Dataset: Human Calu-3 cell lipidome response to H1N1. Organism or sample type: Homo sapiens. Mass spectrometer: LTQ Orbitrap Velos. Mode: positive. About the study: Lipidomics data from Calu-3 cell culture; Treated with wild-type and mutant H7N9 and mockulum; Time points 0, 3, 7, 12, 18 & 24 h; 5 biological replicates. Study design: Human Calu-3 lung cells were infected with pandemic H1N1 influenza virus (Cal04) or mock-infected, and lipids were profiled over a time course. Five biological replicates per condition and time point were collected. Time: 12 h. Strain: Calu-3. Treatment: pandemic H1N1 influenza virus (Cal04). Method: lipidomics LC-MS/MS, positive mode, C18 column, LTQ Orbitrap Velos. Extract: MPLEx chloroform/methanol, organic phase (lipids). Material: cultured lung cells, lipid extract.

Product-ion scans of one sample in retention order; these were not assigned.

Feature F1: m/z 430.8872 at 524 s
#M/Z	RelativeIntensity [%]
320.860	100
318.911	43
412.345	16
208.861	9
413.328	8
210.872	5
114.107	4

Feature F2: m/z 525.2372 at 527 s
#M/Z	RelativeIntensity [%]
507.217	100
467.182	68
508.254	47
465.140	39
516.551	34
490.052	26
495.026	24
481.142	23
466.212	16
420.150	15
353.148	15
462.856	14
366.254	14
414.276	12
440.308	11
479.133	11
488.869	11
341.707	10
483.767	10
330.209	10
321.320	9
409.179	9

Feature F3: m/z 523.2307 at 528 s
#M/Z	RelativeIntensity [%]
505.090	100
465.250	74
506.146	19
463.254	11
438.235	8
461.240	8
478.981	7
385.399	5
383.109	5
479.979	5
451.363	5
503.903	5
460.063	4
439.214	4
491.134	4
425.141	4
467.090	3
478.226	3

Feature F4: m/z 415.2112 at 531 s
#M/Z	RelativeIntensity [%]
118.989	100
295.028	44
397.284	19
277.098	9
133.011	9
127.018	9
354.135	7
359.157	7
227.089	6
247.034	5
357.041	5
355.087	5
379.276	5
279.121	4
371.081	4
327.013	4
398.235	4
151.076	3
91.026	3

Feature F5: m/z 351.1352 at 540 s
#M/Z	RelativeIntensity [%]
333.232	100
334.270	21
291.116	21
231.075	18
315.163	18
293.144	17
305.376	17
239.079	17
255.180	10
277.337	10
201.178	10
229.105	10
309.746	9
292.244	7
217.148	7
287.303	7
177.192	6
321.193	6
249.201	6
270.158	6
319.221	6
275.141	6

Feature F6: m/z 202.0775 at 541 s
#M/Z	RelativeIntensity [%]
184.999	100
184.123	64
161.023	43
200.206	19
130.109	17
110.024	15
170.031	12
174.204	8
167.024	6
173.097	6
142.023	5
142.936	5

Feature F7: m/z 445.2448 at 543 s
#M/Z	RelativeIntensity [%]
429.141	100
427.204	47
428.373	33
436.847	18
262.046	17
385.239	15
324.968	11
409.215	8
309.190	8
261.112	7
387.170	6
385.860	6
384.147	6
341.191	6
403.481	5
369.375	5
253.316	5
363.076	5
335.235	4
319.363	4
404.145	4
413.940	4

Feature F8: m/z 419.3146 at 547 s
#M/Z	RelativeIntensity [%]
275.065	100
127.064	55
293.165	52
401.205	25
149.019	14
402.204	6
359.041	5
375.059	4
345.191	4
376.178	4
221.054	3
167.119	3

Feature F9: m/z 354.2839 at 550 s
#M/Z	RelativeIntensity [%]
103.024	100
175.023	90
337.202	48
336.317	8

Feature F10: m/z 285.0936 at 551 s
#M/Z	RelativeIntensity [%]
267.234	100
241.163	85
243.127	44
225.157	28
211.131	22
222.984	13
229.172	10
197.199	10
257.252	9
221.197	8
240.262	8
227.118	7
186.917	7
268.154	6
149.946	5
173.058	5
244.032	5
255.081	4
269.152	4
145.980	4
253.128	4
163.070	4

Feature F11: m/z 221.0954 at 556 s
#M/Z	RelativeIntensity [%]
165.036	100
193.001	69
203.132	52
163.095	26
151.095	17
177.043	9
161.064	7
135.027	6
117.007	6
137.026	6
99.121	6
139.069	6
151.954	3

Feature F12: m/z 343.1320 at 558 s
#M/Z	RelativeIntensity [%]
223.013	100
105.001	35
221.042	21
325.174	6
231.106	3

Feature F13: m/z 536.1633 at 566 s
#M/Z	RelativeIntensity [%]
299.061	100
281.051	87
149.045	61
415.037	48
344.976	23
167.055	14
359.028	12
221.084	11
341.017	10
223.063	9
326.965	8
468.163	8
239.095	5
147.065	4
355.071	4
412.100	3
411.096	3

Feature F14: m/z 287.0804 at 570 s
#M/Z	RelativeIntensity [%]
177.052	100
269.143	38
270.170	11
245.226	5
241.251	4
227.118	4
259.247	4
225.025	3

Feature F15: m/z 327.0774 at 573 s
#M/Z	RelativeIntensity [%]
250.919	100
223.034	93
105.023	54
309.092	46
207.100	27
253.247	22
205.138	15
249.088	10
267.147	9
235.127	9
175.005	9
310.122	6
281.140	6
231.108	6
299.186	5
221.114	5
183.215	4
218.878	3
229.791	3

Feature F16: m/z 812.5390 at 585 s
#M/Z	RelativeIntensity [%]
725.500	100
627.533	95
207.970	91
605.682	79
714.595	58
812.529	36
794.485	11
774.094	11
726.459	9
767.991	6
723.573	5
727.708	5
528.274	4
776.863	4
525.489	4
795.524	4
751.347	4
650.149	4
752.656	4
569.402	4
755.073	4
383.449	3

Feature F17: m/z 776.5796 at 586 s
#M/Z	RelativeIntensity [%]
591.629	100
758.755	38
757.480	32
759.645	29
741.204	25
749.139	19
678.489	17
732.453	14
715.990	14
754.539	12
202.831	11
702.359	10
733.475	10
764.893	10
601.147	10
743.021	9
268.027	9
191.048	9
577.843	8
430.786	7
740.099	7
673.303	7

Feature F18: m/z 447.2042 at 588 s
#M/Z	RelativeIntensity [%]
447.206	100
353.187	27
391.143	14
297.125	3
165.031	2
241.063	1

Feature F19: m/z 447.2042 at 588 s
#M/Z	RelativeIntensity [%]
391.122	100
353.168	54
447.211	48
289.175	14
141.152	8
431.096	6
429.173	4
307.228	4
297.166	3
335.083	3

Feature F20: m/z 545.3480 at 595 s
#M/Z	RelativeIntensity [%]
527.493	100
528.355	97
485.176	80
526.765	49
510.302	38
501.905	37
500.806	33
351.147	32
486.036	27
484.096	25
487.362	25
509.247	22
447.171	16
441.081	15
432.084	15
517.411	14
489.137	14
165.003	14
463.341	13
498.326	13
335.036	13
399.221	13

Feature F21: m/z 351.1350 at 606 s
#M/Z	RelativeIntensity [%]
333.133	100
305.302	32
334.238	21
315.247	20
187.172	15
291.098	13
319.233	10
307.053	9
268.851	9
295.122	9
290.104	8
101.058	8
248.873	8
306.362	7
235.269	6
253.133	6
265.911	5
309.113	5
194.866	5
149.058	5
262.916	5
267.020	5

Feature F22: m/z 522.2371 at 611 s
#M/Z	RelativeIntensity [%]
449.133	100
505.198	63
504.408	22
466.243	10
337.363	7
513.918	5
437.248	4
503.468	4
478.035	3

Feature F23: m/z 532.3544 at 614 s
#M/Z	RelativeIntensity [%]
375.172	100
431.234	25
319.109	14
487.298	3

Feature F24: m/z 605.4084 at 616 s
#M/Z	RelativeIntensity [%]
547.409	100
587.211	19
546.557	14
265.209	11
588.266	10
520.274	9
560.943	9
561.971	7
363.354	7
559.313	6
597.239	4
586.211	3
596.580	3
583.819	3

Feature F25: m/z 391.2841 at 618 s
#M/Z	RelativeIntensity [%]
279.093	100
148.955	91
261.044	33
113.057	31
166.928	16
373.290	8
391.285	4

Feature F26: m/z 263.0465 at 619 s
#M/Z	RelativeIntensity [%]
245.174	100
104.956	18
203.062	12
207.031	12
123.111	9
165.098	8
219.143	8
221.872	8
217.070	6
149.133	5
220.992	4
235.226	4
185.015	4
236.882	4
205.966	3

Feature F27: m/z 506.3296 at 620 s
#M/Z	RelativeIntensity [%]
489.387	100
488.302	19
446.203	4
497.693	3

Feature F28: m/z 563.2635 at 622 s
#M/Z	RelativeIntensity [%]
507.242	100
545.320	96
339.362	69
488.253	52
546.349	26
503.183	23
518.481	20
531.273	18
363.155	18
479.161	14
554.456	12
544.377	12
391.319	11
445.099	11
387.267	11
403.894	9
500.422	9
461.135	9
369.337	9
481.470	8
504.047	8
475.163	8

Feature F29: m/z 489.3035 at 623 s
#M/Z	RelativeIntensity [%]
377.178	100
376.176	59
433.241	18
320.113	16
321.116	14
375.172	10
432.239	5
489.306	4
319.110	4

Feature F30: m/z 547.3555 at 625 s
#M/Z	RelativeIntensity [%]
487.354	100
515.228	54
530.333	39
529.150	33
538.372	31
503.055	16
488.442	12
341.203	9
486.211	8
449.344	6
491.323	6
504.024	6
511.257	5
164.968	5
485.428	5
536.211	5
505.163	4
371.310	4
265.027	4
465.248	4
489.371	4
455.160	3

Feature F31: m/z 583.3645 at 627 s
#M/Z	RelativeIntensity [%]
525.244	100
565.598	36
571.510	28
564.850	24
574.785	21
566.457	20
482.221	15
527.195	11
498.121	11
548.180	10
467.247	9
518.886	8
509.346	8
486.385	8
526.124	8
538.282	7
341.142	7
500.685	6
562.270	6
323.268	6
553.274	6
490.075	5

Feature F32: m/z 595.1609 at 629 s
#M/Z	RelativeIntensity [%]
117.010	100
595.160	67
407.006	51
147.117	9
393.085	9
509.087	6
565.151	6
147.080	4
408.011	3

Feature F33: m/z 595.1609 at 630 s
#M/Z	RelativeIntensity [%]
539.058	100
565.213	20
407.057	13
577.348	6
509.139	6
540.130	5

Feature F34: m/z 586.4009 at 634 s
#M/Z	RelativeIntensity [%]
526.287	100
569.383	53
487.274	38
545.273	18
525.264	17
527.268	17
550.235	11
568.424	10
530.260	10
531.166	9
431.124	6
529.225	5
528.159	5
548.326	5
541.825	4
502.519	4
551.465	3

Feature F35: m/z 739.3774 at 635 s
#M/Z	RelativeIntensity [%]
545.448	100
722.670	58
641.473	44
531.371	41
679.301	38
720.830	36
721.593	35
695.538	23
707.344	20
730.976	18
253.120	17
681.362	13
576.787	12
205.142	12
736.039	11
598.613	10
694.240	10
482.138	9
195.027	9
403.448	9
461.266	9
659.431	8

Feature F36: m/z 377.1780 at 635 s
#M/Z	RelativeIntensity [%]
321.115	100
377.178	57
265.052	42
320.113	34
264.050	32
263.047	9
119.086	4
319.109	4

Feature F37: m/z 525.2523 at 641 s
#M/Z	RelativeIntensity [%]
525.250	100
469.117	74
337.023	46
413.055	38
147.117	6
239.046	6
141.071	2

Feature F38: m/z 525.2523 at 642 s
#M/Z	RelativeIntensity [%]
469.145	100
507.235	4

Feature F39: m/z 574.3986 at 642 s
#M/Z	RelativeIntensity [%]
375.172	100
431.233	29
319.105	12
497.549	7
374.970	7
99.966	6
399.293	6
207.801	6
306.048	6
128.019	6
230.276	6
187.045	5
91.894	5

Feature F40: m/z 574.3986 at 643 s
#M/Z	RelativeIntensity [%]
487.349	100
557.279	37
556.198	34
431.275	14
530.373	13
547.069	10
514.263	9
529.693	9
539.434	8
499.207	7
531.490	5
488.409	5
385.340	5
565.722	5
412.202	4
486.568	4
484.303	4
476.475	4
474.233	4
490.172	3
533.846	3
369.342	3

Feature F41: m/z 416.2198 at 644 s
#M/Z	RelativeIntensity [%]
399.215	100
398.442	24
371.217	10
401.059	6
220.863	6
360.282	4
380.301	4
228.052	4
342.122	4
327.338	4
269.184	3
359.220	3

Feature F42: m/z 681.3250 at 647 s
#M/Z	RelativeIntensity [%]
663.273	100
195.040	92
637.527	16
437.775	15
664.641	12
623.727	12
547.220	11
662.257	11
519.461	11
463.270	9
415.277	9
638.217	8
511.209	8
647.423	8
639.308	7
645.414	7
533.484	7
549.609	7
585.421	6
621.382	6
285.012	6
548.458	6

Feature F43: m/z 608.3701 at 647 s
#M/Z	RelativeIntensity [%]
122.081	100
550.219	36
566.238	26
549.214	24
405.314	24
548.211	21
591.233	16
593.242	14
508.272	13
493.148	13
133.086	11
535.190	11
342.667	10
479.657	9
528.292	9
519.737	9
567.249	8
129.863	8
144.158	8
480.235	8
571.945	7
216.186	7

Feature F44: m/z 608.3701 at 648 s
#M/Z	RelativeIntensity [%]
553.238	100
549.260	91
548.223	68
591.475	49
550.287	46
551.117	35
590.015	23
590.769	23
411.338	16
535.103	16
552.075	15
528.318	13
565.286	12
500.074	9
554.352	8
566.365	7
166.185	6
593.350	5
271.982	5
445.322	5
606.171	5
507.342	5

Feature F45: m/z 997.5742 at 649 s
#M/Z	RelativeIntensity [%]
510.283	100
509.279	61
511.285	53
436.227	7
881.948	7
304.189	6
404.030	6
815.159	6
676.221	6
856.630	6
322.652	5
237.917	5
611.444	5

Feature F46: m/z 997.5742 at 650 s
#M/Z	RelativeIntensity [%]
510.252	100
511.257	58
509.331	55
979.550	4

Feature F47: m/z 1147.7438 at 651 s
#M/Z	RelativeIntensity [%]
1121.705	100
1099.299	100
1090.544	95
1098.380	95
1130.718	85
1105.277	79
1089.662	77
1041.505	76
1057.635	75
1123.225	74
910.578	72
879.442	55
1114.558	52
844.225	48
720.882	44
967.514	40
1106.071	38
1137.446	35
547.953	32
1039.288	30
977.661	30
1128.790	29

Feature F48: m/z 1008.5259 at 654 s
#M/Z	RelativeIntensity [%]
935.481	100
991.215	87
990.108	50
531.395	36
965.200	30
1004.007	27
937.406	26
888.824	21
972.666	21
777.741	18
487.266	17
532.416	15
960.477	13
1005.270	12
948.639	11
499.221	10
923.238	10
906.042	9
992.497	9
608.127	9
821.343	8
875.559	8

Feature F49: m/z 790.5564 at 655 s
#M/Z	RelativeIntensity [%]
605.701	100
773.630	31
772.449	11
715.633	5
771.566	4
735.097	4
692.410	4
730.045	4
541.356	3

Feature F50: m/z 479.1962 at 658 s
#M/Z	RelativeIntensity [%]
369.182	100
181.026	45
447.169	20
479.195	8
179.047	7
147.117	5
245.094	5
423.133	5
117.010	4
149.036	4
193.062	4
391.107	3
189.031	3
163.052	3

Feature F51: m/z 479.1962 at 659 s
#M/Z	RelativeIntensity [%]
447.298	100
369.130	83
361.091	36
461.309	34
423.174	33
367.106	21
464.042	14
325.069	14
193.040	11
397.427	11
407.258	10
463.067	10
149.074	9
391.090	7
301.170	7
250.204	7
231.061	6
468.267	4

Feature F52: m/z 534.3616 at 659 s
#M/Z	RelativeIntensity [%]
377.178	100
376.175	77
433.240	68
432.237	29
489.303	19
375.171	19
320.112	7
195.002	6
431.235	3
488.302	3
321.114	3

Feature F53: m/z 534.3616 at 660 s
#M/Z	RelativeIntensity [%]
489.325	100
433.346	19
488.310	15
432.255	9

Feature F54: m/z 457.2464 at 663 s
#M/Z	RelativeIntensity [%]
439.363	100
297.079	83
327.253	71
397.021	44
306.921	28
284.259	27
330.155	25
323.316	22
399.414	22
415.356	16
416.420	15
264.323	15
431.294	9

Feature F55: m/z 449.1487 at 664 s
#M/Z	RelativeIntensity [%]
393.191	100
281.151	12
440.038	11
389.946	9
337.071	7
225.135	6
322.729	4
443.748	4
427.977	4

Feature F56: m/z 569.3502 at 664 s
#M/Z	RelativeIntensity [%]
511.285	100
510.281	20
405.313	11
554.161	10
513.225	7
531.232	6
475.172	4
552.224	4
135.081	4
182.887	4
518.216	4
309.112	3
492.236	3
375.161	3

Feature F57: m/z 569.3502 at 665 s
#M/Z	RelativeIntensity [%]
511.380	100
513.212	63
560.435	33
551.336	24
510.312	21
528.214	17
552.307	14
527.059	14
426.740	11
509.248	9
514.248	7
457.344	7
561.266	5
481.177	5
525.072	5
339.327	4
331.231	4
562.225	4
537.254	4
428.382	4
399.086	4
460.887	4

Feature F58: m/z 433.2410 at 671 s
#M/Z	RelativeIntensity [%]
98.984	100
210.950	31
208.953	23
377.177	11
320.919	7
212.946	5
322.916	4
377.090	3
376.174	3

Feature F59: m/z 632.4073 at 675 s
#M/Z	RelativeIntensity [%]
572.240	100
614.241	56
573.253	24
547.202	22
589.252	15
532.240	13
545.149	12
576.171	11
570.203	10
531.469	10
571.433	9
426.060	7
341.093	7
146.134	7
546.324	7
574.822	7
596.425	6
611.103	6
560.354	6
362.332	5
543.562	5
578.973	4

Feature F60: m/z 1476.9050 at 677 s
#M/Z	RelativeIntensity [%]
1459.379	100
1442.469	51
1448.370	51
1364.565	51
1455.088	49
531.451	46
1464.890	44
1415.196	44
753.145	38
1307.597	38
1011.722	35
945.352	34
1035.536	34
875.483	30
1468.880	30
1368.641	29
990.519	24
634.220	24
1433.309	23
1417.653	22
1071.692	20
882.524	20

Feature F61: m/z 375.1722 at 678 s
#M/Z	RelativeIntensity [%]
319.109	100
375.172	55
263.047	46

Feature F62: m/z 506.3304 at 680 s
#M/Z	RelativeIntensity [%]
377.178	100
376.175	69
433.241	60
432.237	21
375.171	13
321.114	9
489.304	9
320.111	7
431.224	6
319.087	5
263.044	4
364.978	4
174.967	3
341.137	3

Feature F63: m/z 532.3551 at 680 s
#M/Z	RelativeIntensity [%]
376.175	100
432.237	83
375.172	51
488.300	28
431.234	21
195.003	4
320.112	4
319.111	3
